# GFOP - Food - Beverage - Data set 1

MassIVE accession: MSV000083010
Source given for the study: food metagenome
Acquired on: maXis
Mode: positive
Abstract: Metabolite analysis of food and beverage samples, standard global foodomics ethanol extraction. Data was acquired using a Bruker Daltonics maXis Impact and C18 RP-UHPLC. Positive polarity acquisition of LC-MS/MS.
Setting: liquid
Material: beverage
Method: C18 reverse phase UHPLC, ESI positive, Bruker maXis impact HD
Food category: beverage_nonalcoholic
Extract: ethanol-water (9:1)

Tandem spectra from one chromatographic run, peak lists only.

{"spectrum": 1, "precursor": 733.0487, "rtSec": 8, "mass": [131.0015, 149.0115, 167.0222, 377.0179, 602.0236, 622.0299, 623.0270, 644.0122, 644.9927], "intensity": [30, 23, 14, 46, 10, 100, 20, 67, 7]}

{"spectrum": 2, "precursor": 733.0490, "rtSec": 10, "mass": [115.0379, 131.0012, 149.0118, 167.0227, 377.0166, 386.0217, 602.0204, 622.0306, 623.0323, 640.9974, 644.0105], "intensity": [8, 15, 27, 11, 38, 14, 13, 100, 16, 8, 51]}

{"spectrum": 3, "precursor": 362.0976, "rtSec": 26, "mass": [85.0294, 97.0285, 99.0487, 101.0251, 109.0278, 115.0424, 127.0390, 145.0474, 153.0171, 158.9993, 163.0642, 177.0058, 182.0369, 185.0422, 189.0043, 191.0356, 200.0487, 201.0048, 203.0520, 204.0555, 219.0178, 243.0160, 249.0299, 261.0253, 279.0391], "intensity": [9, 5, 4, 3, 3, 3, 27, 12, 28, 7, 4, 3, 3, 23, 3, 3, 3, 4, 100, 5, 4, 3, 3, 4, 4]}

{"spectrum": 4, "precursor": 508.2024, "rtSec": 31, "mass": [120.0809, 121.0842, 131.0482, 139.0364, 149.0581, 166.0856, 167.0880, 203.0518], "intensity": [93, 4, 7, 5, 10, 100, 14, 5]}

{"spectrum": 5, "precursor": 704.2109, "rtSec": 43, "mass": [97.0294, 127.0375, 145.0495, 163.0586, 180.0838, 185.0412, 191.0392, 198.0959, 200.0433, 203.0520, 209.0488, 272.0648, 279.0428, 281.0706, 282.0713, 325.1113, 360.1508, 362.0967, 363.0998, 365.1057, 366.1088, 441.0921], "intensity": [1, 3, 7, 8, 2, 7, 4, 1, 6, 9, 2, 6, 2, 15, 1, 1, 1, 11, 1, 100, 11, 1]}

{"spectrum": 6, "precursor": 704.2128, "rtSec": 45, "mass": [97.0284, 127.0395, 145.0484, 163.0603, 180.0873, 185.0418, 200.0433, 203.0531, 209.0490, 272.0648, 279.0431, 281.0696, 325.1184, 362.0978, 365.1051, 366.1083, 441.0860, 442.0961], "intensity": [1, 3, 6, 6, 1, 8, 4, 11, 2, 7, 1, 21, 1, 16, 100, 9, 1, 1]}

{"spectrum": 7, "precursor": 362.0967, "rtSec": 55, "mass": [85.0295, 97.0286, 101.0245, 127.0406, 139.0383, 145.0519, 146.0223, 146.0582, 170.9966, 177.0184, 185.0419, 189.0083, 200.0437, 203.0521, 209.0502, 219.0175, 260.1105, 261.0255, 261.1148, 279.0372, 360.1998], "intensity": [8, 3, 5, 21, 6, 5, 4, 4, 4, 5, 20, 4, 4, 100, 4, 4, 8, 9, 4, 4, 4]}

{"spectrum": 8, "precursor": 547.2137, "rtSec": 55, "mass": [132.0815, 146.0583, 147.0648, 159.0888, 188.0703, 189.0716, 195.0868, 205.0978, 247.0393, 365.0928], "intensity": [3, 13, 3, 7, 100, 15, 4, 26, 3, 3]}

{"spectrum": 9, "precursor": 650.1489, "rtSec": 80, "mass": [127.0395, 139.0391, 140.0416, 151.0389, 169.0482, 181.0490, 223.0600, 263.0512, 289.0708, 307.0816, 308.0830, 344.0733, 481.0717], "intensity": [5, 100, 11, 6, 15, 23, 5, 10, 9, 53, 6, 9, 4]}

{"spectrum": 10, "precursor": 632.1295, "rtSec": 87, "mass": [139.0384, 140.0403, 151.0401, 163.0389, 169.0493, 181.0495, 195.0670, 223.0588, 242.0330, 289.0699, 291.0856, 307.0811, 308.0851, 329.0638, 330.0663, 344.0653, 347.0780, 363.0414, 381.0424, 393.0471], "intensity": [100, 8, 11, 8, 11, 12, 2, 3, 2, 5, 6, 78, 16, 85, 8, 3, 4, 4, 2, 2]}

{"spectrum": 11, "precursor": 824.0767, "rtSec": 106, "mass": [203.0524, 204.0574, 365.1008, 644.0119, 645.0124], "intensity": [100, 11, 4, 42, 11]}

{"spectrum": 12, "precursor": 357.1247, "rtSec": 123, "mass": [98.9744, 112.9859, 131.0016, 135.0431, 138.0667, 145.0330, 149.0121, 163.0387, 167.0226, 195.0871, 196.0895, 232.0713, 237.0273, 325.0792, 343.0992], "intensity": [2, 2, 18, 4, 12, 3, 21, 15, 9, 100, 11, 3, 2, 4, 3]}

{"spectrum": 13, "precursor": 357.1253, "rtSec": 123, "mass": [98.9742, 110.0690, 112.9898, 131.0015, 135.0428, 138.0663, 145.0262, 145.0498, 149.0114, 151.0964, 163.0394, 164.0403, 167.0212, 181.0629, 195.0876, 196.0914, 241.0754, 255.0658, 325.0817, 343.0858], "intensity": [3, 3, 3, 22, 3, 13, 2, 2, 21, 2, 18, 2, 10, 2, 100, 9, 2, 3, 5, 4]}

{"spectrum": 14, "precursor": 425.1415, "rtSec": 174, "mass": [131.0011, 149.0084, 167.0255, 393.9811, 425.1419], "intensity": [14, 11, 6, 6, 100]}

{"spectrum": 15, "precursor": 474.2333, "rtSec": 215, "mass": [84.0800, 89.0617, 99.0450, 102.0927, 115.0395, 123.1161, 133.0849, 139.0388, 140.0419, 151.0380, 152.0426, 159.0296, 159.0667, 163.0383, 167.0340, 168.0396, 177.1087, 203.0545, 205.0469, 216.1233, 217.1275, 242.1384, 247.0575, 260.1125, 261.1170, 289.0700, 303.0542, 474.2349], "intensity": [1, 4, 2, 2, 2, 5, 5, 100, 9, 9, 1, 1, 4, 3, 22, 2, 1, 8, 2, 20, 1, 2, 2, 29, 3, 4, 2, 8]}

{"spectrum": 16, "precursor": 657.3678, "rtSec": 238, "mass": [153.0161, 657.3660], "intensity": [4, 100]}

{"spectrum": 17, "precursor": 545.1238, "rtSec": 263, "mass": [147.0437, 148.0477, 165.0164, 179.0290, 183.0320, 201.0102, 203.0236, 219.0168, 237.0243, 238.0367, 257.0330, 259.0514, 261.0316, 273.0291, 275.0435, 287.0484, 311.0389, 329.0534, 347.0655, 365.0764, 383.0907, 491.1072], "intensity": [100, 12, 9, 5, 4, 4, 5, 8, 14, 4, 4, 4, 4, 5, 5, 4, 4, 7, 10, 17, 4, 20]}

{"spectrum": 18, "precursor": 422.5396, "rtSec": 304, "mass": [112.9950, 123.1173, 131.0015, 149.0109, 393.9734], "intensity": [22, 19, 100, 85, 24]}

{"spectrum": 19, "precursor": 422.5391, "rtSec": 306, "mass": [130.9996, 149.0127, 203.0549, 415.9717], "intensity": [74, 100, 27, 28]}

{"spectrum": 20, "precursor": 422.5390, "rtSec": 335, "mass": [131.0014, 149.0122, 167.0237, 393.9676], "intensity": [66, 100, 20, 19]}

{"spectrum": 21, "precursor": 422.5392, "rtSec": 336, "mass": [58.9624, 112.9910, 131.0022, 149.0124, 151.1179, 233.0286, 331.9635, 393.9707], "intensity": [25, 30, 85, 100, 28, 24, 26, 34]}

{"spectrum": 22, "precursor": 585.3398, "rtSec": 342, "mass": [115.0419, 123.1162, 124.1196, 159.0632, 176.0938, 202.1078, 203.1098, 216.1233, 217.1243, 218.1258, 242.1380, 298.2049, 324.2178, 371.2182, 372.2197, 538.3337, 558.0170, 585.3389], "intensity": [5, 22, 4, 11, 3, 12, 4, 100, 10, 2, 5, 4, 8, 30, 4, 2, 12, 31]}

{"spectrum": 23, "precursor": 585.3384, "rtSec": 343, "mass": [123.1168, 159.0649, 216.1229, 217.1263, 242.1331, 371.2164, 455.9872, 558.0162, 585.3378], "intensity": [19, 14, 100, 8, 8, 8, 3, 13, 20]}

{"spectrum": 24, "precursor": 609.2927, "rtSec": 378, "mass": [85.0271, 107.0854, 111.0457, 119.0855, 120.0887, 129.0547, 133.0655, 135.0798, 136.0838, 138.0652, 147.0638, 195.0875, 196.0901, 197.0903, 281.1395, 382.0902, 415.2101, 416.2187, 437.1917, 438.1926, 453.1642, 471.1634, 516.1588], "intensity": [1, 4, 1, 52, 4, 4, 2, 23, 3, 2, 2, 100, 9, 2, 4, 1, 4, 1, 8, 4, 1, 1, 3]}

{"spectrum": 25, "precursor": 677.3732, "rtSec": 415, "mass": [347.1733, 347.6748, 515.3218, 516.3204, 674.3683, 677.3726], "intensity": [3, 1, 11, 2, 2, 100]}

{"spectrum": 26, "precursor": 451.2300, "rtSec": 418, "mass": [313.2754, 451.2286], "intensity": [19, 100]}

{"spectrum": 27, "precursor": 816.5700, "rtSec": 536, "mass": [95.0859, 123.1131, 184.0728, 263.2347, 264.2393, 295.3004, 337.2708, 350.2707, 351.2740, 365.1080, 369.3374, 382.3264, 631.5665, 632.5674, 633.5749], "intensity": [3, 3, 39, 3, 4, 8, 9, 6, 3, 8, 8, 3, 100, 41, 6]}

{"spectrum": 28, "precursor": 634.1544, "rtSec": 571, "mass": [225.0583, 226.0435, 286.0110, 287.0042, 288.0109, 300.0612, 301.0585, 302.0589, 357.0650, 358.0677, 359.0688, 361.0278, 365.1024, 634.1516], "intensity": [5, 4, 7, 5, 5, 6, 5, 4, 8, 7, 5, 5, 7, 100]}

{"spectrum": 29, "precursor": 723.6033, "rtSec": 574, "mass": [603.5352, 604.5365, 625.5162, 723.6017], "intensity": [1, 1, 1, 100]}

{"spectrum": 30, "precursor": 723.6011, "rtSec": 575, "mass": [120.9655, 365.1137, 459.2482, 601.5223, 602.5255, 603.5345, 604.5439, 605.5452, 623.5038, 624.5023, 625.5170, 626.5230, 627.5281, 723.6017], "intensity": [2, 1, 1, 1, 1, 4, 2, 1, 1, 1, 4, 2, 1, 100]}

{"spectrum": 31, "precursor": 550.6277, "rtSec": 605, "mass": [282.2799, 296.2610, 313.2796, 550.6298], "intensity": [13, 10, 4, 100]}

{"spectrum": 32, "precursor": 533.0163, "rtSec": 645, "mass": [185.0426, 203.0532, 282.2800, 336.8037, 363.7972, 365.1057, 366.1124, 367.1139, 381.8025, 408.7884, 531.3904], "intensity": [11, 41, 9, 4, 5, 100, 13, 4, 3, 3, 3]}

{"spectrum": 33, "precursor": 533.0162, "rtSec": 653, "mass": [185.0412, 195.0863, 203.0543, 204.0545, 281.2989, 282.2747, 318.7902, 336.8006, 341.8210, 363.7924, 365.1060, 366.1078, 367.1143, 381.8005, 408.7873, 426.7946, 453.7910, 531.3887], "intensity": [16, 6, 34, 4, 3, 8, 4, 5, 3, 3, 100, 14, 3, 4, 3, 9, 3, 6]}

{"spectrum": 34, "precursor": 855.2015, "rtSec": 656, "mass": [223.0645, 225.0435, 285.0110, 286.0063, 299.0616, 300.0610, 341.0215, 355.0690, 356.0707, 357.0711, 358.0666, 359.0283, 360.0329, 361.0204, 362.0307, 365.1064, 366.1082, 371.0983, 372.1042, 373.0999, 430.0859, 431.0920, 855.2075], "intensity": [11, 7, 11, 5, 19, 7, 7, 38, 19, 26, 8, 12, 8, 8, 6, 25, 6, 12, 7, 9, 7, 12, 100]}

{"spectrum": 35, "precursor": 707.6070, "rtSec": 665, "mass": [185.0440, 190.9044, 203.0529, 365.1058, 366.1093, 606.5627, 705.4899, 705.5863, 707.6063], "intensity": [1, 1, 3, 10, 1, 1, 1, 6, 100]}

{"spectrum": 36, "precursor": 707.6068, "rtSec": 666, "mass": [203.0535, 365.1062, 366.1075, 705.5912, 707.6070], "intensity": [17, 82, 12, 13, 100]}

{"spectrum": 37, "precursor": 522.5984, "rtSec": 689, "mass": [521.2984, 522.5982], "intensity": [4, 100]}

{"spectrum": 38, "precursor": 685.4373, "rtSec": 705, "mass": [685.4360], "intensity": [100]}

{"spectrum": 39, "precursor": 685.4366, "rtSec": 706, "mass": [685.4368], "intensity": [100]}

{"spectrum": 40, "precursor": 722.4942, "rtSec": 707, "mass": [495.2663, 496.2736, 551.3295, 552.3338, 607.3904, 608.3950, 609.3981, 663.4546, 664.4560, 685.4368, 686.4390], "intensity": [8, 4, 11, 4, 12, 5, 1, 7, 4, 100, 24]}

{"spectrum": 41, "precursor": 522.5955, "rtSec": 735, "mass": [270.3170, 522.5978], "intensity": [4, 100]}

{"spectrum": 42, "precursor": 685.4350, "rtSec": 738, "mass": [683.4269, 683.5930, 685.4346], "intensity": [2, 3, 100]}

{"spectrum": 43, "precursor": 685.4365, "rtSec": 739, "mass": [203.0496, 365.1077, 685.4369], "intensity": [2, 5, 100]}

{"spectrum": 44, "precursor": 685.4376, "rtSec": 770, "mass": [365.1104, 685.4365], "intensity": [4, 100]}

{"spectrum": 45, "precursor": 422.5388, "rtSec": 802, "mass": [131.0019, 149.0098, 167.0250, 289.9434, 355.1920], "intensity": [100, 84, 39, 35, 30]}

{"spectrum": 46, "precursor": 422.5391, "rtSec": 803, "mass": [58.9635, 116.9852, 131.0021, 149.0128, 167.0228, 226.8903, 236.8885], "intensity": [18, 20, 100, 81, 40, 23, 20]}

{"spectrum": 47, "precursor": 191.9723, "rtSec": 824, "mass": [70.9595, 72.9396, 90.9467, 100.9447, 102.9492, 109.0426, 110.0733, 116.9635, 118.9464, 123.0428, 132.9575, 134.9722, 135.0436, 136.9512, 138.0659, 146.9725, 150.9660, 164.9865], "intensity": [8, 10, 14, 6, 7, 5, 19, 8, 9, 16, 7, 6, 6, 18, 100, 5, 9, 40]}
